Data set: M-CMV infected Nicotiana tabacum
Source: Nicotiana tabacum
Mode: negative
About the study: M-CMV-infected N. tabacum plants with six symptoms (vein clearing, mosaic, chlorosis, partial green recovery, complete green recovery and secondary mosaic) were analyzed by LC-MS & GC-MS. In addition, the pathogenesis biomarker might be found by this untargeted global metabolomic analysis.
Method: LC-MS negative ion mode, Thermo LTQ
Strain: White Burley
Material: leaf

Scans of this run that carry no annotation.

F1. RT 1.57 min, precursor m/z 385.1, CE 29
Ion m/z      Intensity
223.0        100

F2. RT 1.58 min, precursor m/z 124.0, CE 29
Ion m/z      Intensity
61.7         100
79.1         12
79.7         71
91.8         3
104.9        7
105.8        2
123.7        20

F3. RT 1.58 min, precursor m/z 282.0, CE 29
Ion m/z      Intensity
132.8        3
149.9        100
151.0        5

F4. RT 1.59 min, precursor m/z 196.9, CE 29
Ion m/z      Intensity
61.7         100

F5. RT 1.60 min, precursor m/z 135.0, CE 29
Ion m/z      Intensity
133.8        100
134.8        7

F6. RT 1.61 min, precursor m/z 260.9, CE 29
Ion m/z      Intensity
175.0        49
217.0        100
243.1        3

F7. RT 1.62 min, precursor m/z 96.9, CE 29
Ion m/z      Intensity
52.7         4
96.7         100

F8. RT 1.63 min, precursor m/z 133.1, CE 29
Ion m/z      Intensity
114.9        2
133.0        100

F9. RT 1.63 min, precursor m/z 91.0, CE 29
Ion m/z      Intensity
60.0         1
60.9         1
90.8         100

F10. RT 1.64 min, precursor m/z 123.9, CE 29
Ion m/z      Intensity
61.7         100
79.6         75
91.7         3
103.7        3
105.0        7
123.8        24

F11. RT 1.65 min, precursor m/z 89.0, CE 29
Ion m/z      Intensity
87.8         26
88.8         100

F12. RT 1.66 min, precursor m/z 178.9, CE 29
Ion m/z      Intensity
86.9         6
88.8         13
112.7        6
116.9        4
118.8        11
130.8        8
132.8        18
134.7        100
142.8        20
148.9        3
150.0        2
158.8        6
160.9        65

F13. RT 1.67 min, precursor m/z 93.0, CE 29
Ion m/z      Intensity
60.0         1
92.8         100

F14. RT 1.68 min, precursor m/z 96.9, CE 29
Ion m/z      Intensity
52.6         3
96.7         100

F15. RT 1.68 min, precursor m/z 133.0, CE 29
Ion m/z      Intensity
114.9        2
132.9        100

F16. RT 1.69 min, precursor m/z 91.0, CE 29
Ion m/z      Intensity
71.9         1
88.9         1
90.8         100

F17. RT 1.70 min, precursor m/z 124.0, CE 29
Ion m/z      Intensity
61.6         100
79.2         34
79.8         45
91.8         2
103.8        3
104.9        7
123.9        18

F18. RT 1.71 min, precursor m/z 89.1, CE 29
Ion m/z      Intensity
87.9         34
88.8         100

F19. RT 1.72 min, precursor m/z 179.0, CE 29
Ion m/z      Intensity
86.6         4
88.8         22
100.9        3
106.5        4
112.8        4
116.9        6
118.8        12
130.7        5
132.9        16
134.8        100
135.8        3
143.0        25
148.3        2
149.1        5
158.7        3
160.9        62
162.0        2
178.9        2

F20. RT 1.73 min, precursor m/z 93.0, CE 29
Ion m/z      Intensity
92.1         11
92.8         100

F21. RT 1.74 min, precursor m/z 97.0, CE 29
Ion m/z      Intensity
52.8         3
96.7         100

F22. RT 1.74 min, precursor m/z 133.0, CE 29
Ion m/z      Intensity
114.8        3
132.9        100

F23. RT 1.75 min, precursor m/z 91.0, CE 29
Ion m/z      Intensity
89.9         13
90.8         100

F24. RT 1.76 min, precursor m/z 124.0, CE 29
Ion m/z      Intensity
61.7         100
78.9         8
79.6         78
103.7        4
104.8        11
123.8        19

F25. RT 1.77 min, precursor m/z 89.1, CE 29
Ion m/z      Intensity
88.0         31
88.8         100

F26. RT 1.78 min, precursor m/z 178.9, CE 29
Ion m/z      Intensity
86.9         4
88.8         19
100.8        3
106.3        4
107.0        3
113.0        7
116.8        6
118.3        2
119.0        18
130.8        4
132.9        21
134.1        7
134.7        100
141.0        3
142.9        31
148.2        5
148.8        8
158.9        5
160.8        88
178.9        5

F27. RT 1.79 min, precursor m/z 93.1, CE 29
Ion m/z      Intensity
91.9         5
92.7         100

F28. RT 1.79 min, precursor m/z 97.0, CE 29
Ion m/z      Intensity
52.7         4
96.7         100

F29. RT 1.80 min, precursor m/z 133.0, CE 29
Ion m/z      Intensity
114.9        3
132.9        100

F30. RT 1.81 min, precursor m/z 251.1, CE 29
Ion m/z      Intensity
96.9         2
100.8        7
112.8        6
142.9        4
159.0        5
160.9        100
162.0        2
227.6        14
